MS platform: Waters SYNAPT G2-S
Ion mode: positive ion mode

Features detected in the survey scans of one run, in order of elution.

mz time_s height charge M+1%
688.2005 23 1.7e3 - -
830.6706 23 6.5e2 - -
848.7690 23 3.9e2 - -
327.1978 27 6.0e2 - -
489.0572 27 5.4e2 - -
787.6015 32 8.4e2 - -
241.2357 32 7.3e2 - -
454.6043 32 5.6e2 - -
732.1381 32 4.6e2 - -
170.1285 35 6.1e2 - -
383.2509 35 4.2e2 - -
250.1914 35 4.0e2 - -
802.6298 35 3.9e2 - -
843.6645 39 9.7e2 - -
306.3085 39 8.8e2 - -
707.1388 39 7.6e2 - -
360.9572 39 4.3e2 - -
688.1936 43 1.8e3 - -
603.5343 43 6.2e2 - -
567.3306 43 6.0e2 - -
773.5809 43 5.8e2 - -
227.2011 43 4.5e2 - -
709.4454 43 4.5e2 - -
215.1246 43 4.2e2 - -
702.4178 47 7.9e2 - -
171.1498 47 7.8e2 - -
416.0340 47 6.8e2 - -
693.1822 47 4.9e2 - -
839.6449 47 4.9e2 - -
182.1901 47 4.9e2 - -
719.5206 47 4.4e2 - -
173.0796 47 4.2e2 - -
733.5395 47 3.9e2 - -
722.4945 52 9.4e2 - -
465.3406 52 8.1e2 - -
215.8446 52 6.6e2 - -
640.5888 52 5.5e2 - -
266.1954 52 4.2e2 - -
835.5936 52 4.1e2 - -
153.0926 52 3.4e2 - -
688.2074 55 7.8e2 - -
831.6934 55 6.2e2 - -
343.0736 55 5.7e2 - -
365.1372 55 4.2e2 - -
789.6434 55 4.2e2 - -
313.3195 60 5.1e2 - -
472.3522 64 1.5e3 - -
813.6260 64 6.2e2 - -
549.4859 64 5.0e2 - -
224.1268 64 4.3e2 - -
349.1849 67 8.1e2 - -
283.1745 81 7.3e3 - -
133.0651 81 4.8e3 - -
311.2361 81 4.3e3 - -
221.0823 81 4.0e3 - -
268.1442 85 7.3e3 - -
345.2060 85 6.5e3 - -
442.3658 85 5.5e3 - -
327.2000 85 4.0e3 - -
347.2207 93 4.3e3 - -
445.2883 97 6.7e3 - -
738.4499 106 3.8e3 - -
744.5486 111 5.4e3 - -
584.3051 115 7.4e3 - -
540.2468 115 5.0e3 - -
349.1825 115 5.0e3 - -
393.2084 115 4.3e3 - -
608.3005 115 3.7e3 - -
483.2793 120 8.2e3 - -
159.1169 120 4.0e3 - -
513.2975 120 2.9e3 - -
596.2981 120 2.5e3 - -
202.1802 124 1.8e3 - -
770.5014 124 1.7e3 - -
800.5415 124 1.5e3 - -
288.2163 127 6.5e3 - -
722.5056 127 3.4e3 - -
154.0498 127 1.6e3 - -
432.2791 132 7.8e3 - -
284.3308 132 5.6e3 - -
327.2005 132 5.4e3 - -
702.2987 132 4.3e3 1 32
713.4208 132 4.0e3 - -
106.0291 132 3.2e3 - -
122.0242 132 3.1e3 - -
430.2428 132 2.9e3 - -
664.4548 132 2.9e3 - -
675.2578 132 2.3e3 - -
599.3881 132 2.0e3 - -
781.1484 132 1.9e3 - -
695.3545 132 1.9e3 - -
686.3258 132 1.8e3 - -
388.2366 132 1.7e3 - -
594.3677 132 1.3e3 - -
503.3033 136 6.8e3 - -
587.2891 136 6.5e3 - -
609.3861 136 5.8e3 - -
565.3606 136 5.8e3 - -
547.3310 136 4.4e3 - -
525.2847 136 4.4e3 - -
569.3113 136 4.3e3 - -
316.2115 136 3.2e3 - -
417.2599 136 3.0e3 - -
453.1667 136 3.0e3 - -
388.2519 136 2.8e3 - -
237.1339 136 2.3e3 - -
634.2518 136 2.1e3 - -
849.5556 136 2.0e3 - -
816.4896 136 1.7e3 - -
561.3583 136 1.7e3 - -
301.2143 136 1.6e3 - -
642.3594 141 6.7e3 1 45
637.3897 141 4.2e3 - -
701.3979 141 3.5e3 - -
572.4357 141 3.0e3 - -
616.4603 141 2.8e3 - -
485.3565 141 2.7e3 - -
849.5008 141 2.5e3 - -
103.9560 141 2.5e3 - -
680.3118 141 2.3e3 - -
484.3826 141 2.1e3 - -
769.4681 141 2.0e3 - -
769.5424 141 2.0e3 - -
230.1403 141 1.7e3 - -
767.5341 141 1.3e3 - -
346.3100 141 1.0e3 - -
828.5082 144 7.4e3 - -
284.1137 144 3.8e3 - -
725.4436 144 2.4e3 - -
765.5319 144 2.3e3 - -
266.1610 144 2.2e3 - -
704.5108 144 2.1e3 - -
831.5008 144 1.9e3 - -
660.4861 144 1.7e3 - -
787.4555 144 1.6e3 - -
324.3250 144 1.5e3 - -
830.5091 144 1.4e3 - -
705.1295 149 2.7e3 1 58
405.1582 149 2.0e3 - -
662.3277 149 2.0e3 - -
446.3975 149 1.7e3 - -
112.8961 149 1.6e3 - -
359.1741 149 1.4e3 - -
105.9543 149 1.3e3 - -
285.3343 149 1.3e3 - -
170.0936 149 1.1e3 - -
144.9826 149 1.1e3 - -
343.1957 149 1.1e3 - -
489.3142 153 2.3e3 - -
613.1813 153 2.3e3 - -
181.1079 153 2.2e3 - -
791.5496 153 2.0e3 - -
357.1591 153 1.9e3 - -
688.1988 153 1.7e3 - -
780.1474 153 1.7e3 - -
710.1218 153 1.7e3 - -
296.2942 153 1.3e3 - -
221.0842 153 1.3e3 - -
522.2862 153 1.3e3 - -
282.0507 153 1.2e3 - -
139.0982 157 7.5e3 - -
122.0716 157 5.1e3 - -
248.1501 157 4.3e3 - -
640.3425 157 3.9e3 - -
533.3401 157 2.8e3 - -
770.5557 157 1.8e3 - -
538.1622 157 1.4e3 - -
322.2117 157 1.4e3 - -
746.5613 157 1.3e3 - -
518.2319 162 7.8e3 1 24
426.3562 162 7.5e3 1 28
413.2650 162 7.5e3 - -
126.0222 162 6.1e3 - -
502.2575 162 6.0e3 1 28
484.2479 162 4.7e3 - -
632.4026 162 4.3e3 - -
183.1159 162 4.2e3 - -
428.3723 162 4.2e3 - -
352.1569 162 3.9e3 - -
199.1477 162 3.9e3 - -
293.2254 162 3.7e3 - -
411.2277 162 3.5e3 - -
225.1634 162 3.4e3 - -
197.1296 162 3.4e3 - -
213.1639 162 3.4e3 - -
157.1003 162 3.3e3 - -
354.1722 162 3.3e3 - -
395.2542 162 3.2e3 - -
420.2191 162 3.2e3 - -
208.0639 162 3.1e3 - -
185.1322 162 2.7e3 - -
516.2975 162 2.6e3 - -
141.0700 162 2.6e3 - -
227.1796 162 2.6e3 - -
368.1878 162 2.6e3 - -
128.0625 162 2.6e3 - -
165.0694 162 2.5e3 - -
179.0851 162 2.4e3 - -
171.1168 162 2.3e3 - -
237.1623 162 2.3e3 - -
241.1584 162 2.2e3 - -
596.2032 162 2.2e3 - -
155.0851 162 2.2e3 - -
818.5650 162 2.2e3 - -
229.1581 162 2.2e3 - -
152.0617 162 2.1e3 - -
223.1472 162 2.1e3 - -
769.5519 162 2.0e3 - -
143.0848 162 1.5e3 - -
424.3408 166 7.0e3 1 31
400.3404 166 4.6e3 - -
792.5491 166 4.3e3 - -
612.3073 166 3.7e3 - -
577.3648 166 3.4e3 - -
211.1474 166 3.4e3 - -
552.2819 166 3.1e3 - -
295.2044 166 3.0e3 - -
733.5553 166 3.0e3 - -
703.5741 166 2.0e3 - -
631.3461 166 1.7e3 - -
253.1939 166 1.5e3 - -
786.4527 166 1.5e3 - -
671.3232 166 1.5e3 - -
572.3741 166 1.4e3 - -
239.1781 166 1.2e3 - -
823.5344 171 6.7e3 - -
737.4523 171 3.8e3 - -
154.0976 171 3.6e3 - -
150.0551 171 2.6e3 - -
654.2970 171 2.6e3 - -
596.3273 171 2.0e3 - -
741.5230 171 1.7e3 - -
628.1757 171 1.6e3 - -
598.2954 171 1.5e3 - -
759.3721 171 1.4e3 - -
193.1079 174 5.5e3 - -
319.1146 174 4.7e3 - -
230.2475 174 3.9e3 - -
666.1403 174 3.9e3 - -
770.5071 174 2.7e3 - -
451.1927 174 2.3e3 - -
539.2457 174 2.2e3 - -
715.3459 174 1.7e3 - -
627.2967 174 1.6e3 - -
309.2175 174 1.6e3 - -
740.0738 174 1.3e3 - -
167.0821 174 1.2e3 - -
169.1336 179 4.3e3 - -
143.0306 179 3.2e3 - -
159.0080 179 2.4e3 - -
143.0416 179 2.3e3 - -
149.0826 179 2.1e3 - -
495.2193 179 2.1e3 - -
537.2998 179 1.6e3 - -
583.2696 179 1.5e3 - -
261.1310 179 1.4e3 - -
363.1412 179 1.4e3 - -
515.5365 179 1.3e3 - -
125.0712 179 1.2e3 - -
156.0844 183 3.2e3 - -
693.1601 183 2.8e3 - -
273.0583 183 1.8e3 - -
767.0900 183 1.3e3 - -
178.1432 183 9.9e2 - -
263.0955 186 4.6e3 - -
650.1667 186 3.7e3 - -
536.1636 186 3.1e3 - -
652.1638 186 2.2e3 - -
668.1408 186 2.1e3 - -
677.1856 186 2.0e3 - -
586.2941 191 4.6e3 - -
450.2663 191 4.5e3 1 29
652.4097 191 4.5e3 1 29
552.4012 191 3.6e3 - -
161.1326 191 1.0e3 - -
429.3764 191 8.7e2 - -
550.3271 195 7.3e3 1 34
550.3838 195 3.8e3 1 37
784.4894 195 2.8e3 - -
620.2793 195 1.3e3 - -
526.3273 200 7.5e3 1 29
548.3650 200 6.5e3 - -
591.3231 200 4.8e3 - -
538.3847 200 3.4e3 - -
547.2211 200 2.8e3 - -
396.1871 200 2.7e3 - -
522.2824 200 1.5e3 - -
253.1173 200 1.5e3 - -
565.3186 200 1.3e3 - -
239.1040 200 1.1e3 - -
342.0178 200 9.0e2 - -
234.1486 200 8.8e2 - -
580.2787 204 7.0e3 - -
191.0227 204 4.7e3 - -
131.0018 204 4.0e3 - -
585.3147 204 2.9e3 - -
442.3506 204 2.4e3 - -
781.1478 204 2.2e3 - -
532.3342 204 2.1e3 - -
671.3313 204 2.0e3 - -
612.3042 204 1.9e3 - -
594.3096 204 1.8e3 - -
549.3165 204 1.3e3 - -
631.1117 204 1.1e3 - -
147.1168 204 1.0e3 - -
497.3031 209 8.1e3 - -
599.4385 209 6.7e3 1 36
508.3377 209 4.9e3 1 32
515.3112 209 4.9e3 - -
125.0002 209 4.6e3 - -
205.0644 209 3.0e3 - -
332.2425 209 3.0e3 - -
497.3768 209 2.2e3 - -
514.2827 209 2.1e3 - -
750.5598 209 1.5e3 - -
522.2775 209 1.5e3 - -
139.0510 209 1.5e3 - -
540.3075 209 1.4e3 - -
466.2661 209 1.2e3 - -
570.2592 209 1.2e3 - -
500.2230 209 1.2e3 - -
557.2871 209 1.2e3 - -
590.1929 212 6.6e3 1 29
574.2191 212 5.0e3 1 27
479.2644 212 4.6e3 - -
335.2362 212 3.5e3 - -
508.3737 212 3.3e3 - -
536.2625 212 3.2e3 - -
258.1099 212 1.9e3 - -
357.0673 212 1.5e3 - -
520.3071 212 1.5e3 - -
120.0812 212 1.2e3 - -
207.0323 212 9.9e2 - -
283.1218 212 9.5e2 - -
482.3589 216 4.8e3 1 24
592.2519 216 2.5e3 - -
594.3046 216 1.8e3 - -
688.3424 216 1.7e3 - -
670.3359 216 1.6e3 - -
191.0489 221 7.1e3 - -
548.2710 221 3.0e3 - -
705.1286 221 2.5e3 - -
612.2994 221 2.3e3 - -
565.2493 221 2.1e3 - -
415.0355 221 2.0e3 - -
706.1295 221 1.9e3 - -
481.2325 221 1.9e3 - -
644.3755 221 1.8e3 - -
241.2357 221 1.2e3 - -
576.2785 221 1.2e3 - -
594.2507 221 1.1e3 - -
229.0038 221 1.0e3 - -
484.2808 225 6.9e3 1 39
468.3070 225 4.2e3 - -
578.2024 225 4.0e3 - -
521.2771 225 3.8e3 - -
508.2809 225 3.2e3 - -
562.2295 225 2.7e3 - -
602.2034 225 2.1e3 - -
124.0248 225 1.8e3 - -
486.5017 225 1.7e3 - -
586.2295 225 1.4e3 - -
627.5326 230 4.6e3 1 49
462.2976 230 4.5e3 - -
646.3315 230 2.6e3 - -
558.2331 230 2.2e3 - -
195.1134 230 2.0e3 - -
625.5159 230 1.9e3 - -
626.3635 230 1.5e3 - -
125.0713 230 1.4e3 - -
282.0510 230 1.3e3 - -
340.2926 230 1.3e3 - -
269.2254 230 9.6e2 - -
564.2469 233 6.1e3 - -
464.3117 233 4.8e3 1 35
599.5028 233 2.8e3 - -
548.2752 233 2.7e3 1 31
623.5028 233 1.8e3 - -
143.0310 233 1.2e3 - -
702.2977 233 1.1e3 - -
539.2347 233 9.7e2 - -
306.3068 233 9.1e2 - -
478.2915 238 7.7e3 1 28
518.2628 238 6.4e3 1 31
524.2734 238 5.5e3 1 30
500.2784 238 5.2e3 - -
114.0667 238 3.5e3 - -
542.2518 238 3.2e3 - -
664.3417 238 2.5e3 - -
808.5121 238 2.3e3 - -
556.2150 238 2.3e3 - -
460.2802 238 2.1e3 - -
537.1645 238 1.9e3 - -
708.1342 238 1.8e3 - -
828.5477 238 1.6e3 - -
247.1843 238 1.6e3 - -
707.1278 238 1.5e3 - -
497.2059 238 1.4e3 - -
822.5407 238 1.3e3 - -
282.2792 238 1.3e3 - -
